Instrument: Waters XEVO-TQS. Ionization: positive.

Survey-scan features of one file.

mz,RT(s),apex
194.972,236,2.0e6
172.634,237,3.7e6
137.623,237,2.6e6
139.735,237,2.5e6
257.057,237,1.7e6
202.844,238,2.9e6
177.882,238,2.6e6
202.588,238,2.5e6
164.057,238,2.2e6
124.822,238,2.1e6
182.299,238,2.0e6
139.671,239,2.5e6
164.121,239,2.5e6
124.694,239,2.1e6
121.878,240,3.2e6
124.886,240,2.7e6
175.578,240,2.4e6
256.929,240,2.1e6
178.970,240,1.7e6
149.592,241,3.4e6
138.583,241,2.6e6
121.686,241,2.6e6
137.815,241,2.4e6
119.446,241,2.2e6
256.417,241,1.7e6
128.022,242,3.7e6
216.605,242,3.0e6
139.031,242,2.6e6
218.397,242,2.5e6
176.154,242,2.4e6
183.899,242,2.4e6
191.451,242,2.4e6
134.807,242,2.3e6
194.780,242,2.2e6
88.851,242,1.8e6
120.918,243,3.3e6
131.799,243,2.6e6
137.495,243,2.5e6
142.743,243,2.3e6
162.073,243,1.8e6
180.378,243,1.7e6
121.558,243,1.6e6
256.865,244,3.2e6
138.135,244,2.8e6
139.927,244,2.8e6
476.722,244,2.5e6
218.333,244,2.3e6
288.547,244,2.2e6
177.882,244,2.0e6
139.607,244,1.8e6
163.545,244,1.8e6
163.673,244,1.8e6
476.658,245,3.1e6
127.638,245,3.0e6
203.164,245,2.9e6
175.706,245,2.6e6
121.942,245,2.5e6
477.234,245,2.5e6
128.342,245,2.4e6
476.914,245,2.1e6
195.036,245,2.0e6
137.559,245,1.8e6
476.594,246,3.5e6
477.170,246,3.4e6
175.386,246,3.1e6
476.850,246,2.8e6
175.450,246,2.8e6
182.171,246,2.8e6
182.043,246,2.6e6
134.743,246,2.6e6
190.043,246,2.6e6
143.127,246,2.5e6
476.978,246,2.2e6
138.391,246,1.9e6
191.899,247,2.8e6
181.915,247,2.6e6
138.007,247,2.4e6
189.595,247,2.2e6
174.298,247,1.8e6
477.362,247,1.7e6
476.786,248,3.1e6
194.844,248,2.7e6
88.979,248,2.3e6
121.110,249,2.6e6
147.352,249,2.5e6
480.562,249,2.0e6
191.387,250,3.5e6
147.288,250,3.2e6
148.056,250,2.4e6
130.134,250,2.0e6
128.406,250,1.9e6
120.534,250,1.9e6
129.686,250,1.9e6
181.787,251,3.8e6
163.993,251,3.5e6
192.219,251,3.4e6
202.972,251,3.0e6
175.962,251,2.7e6
142.999,251,2.6e6
139.671,251,2.4e6
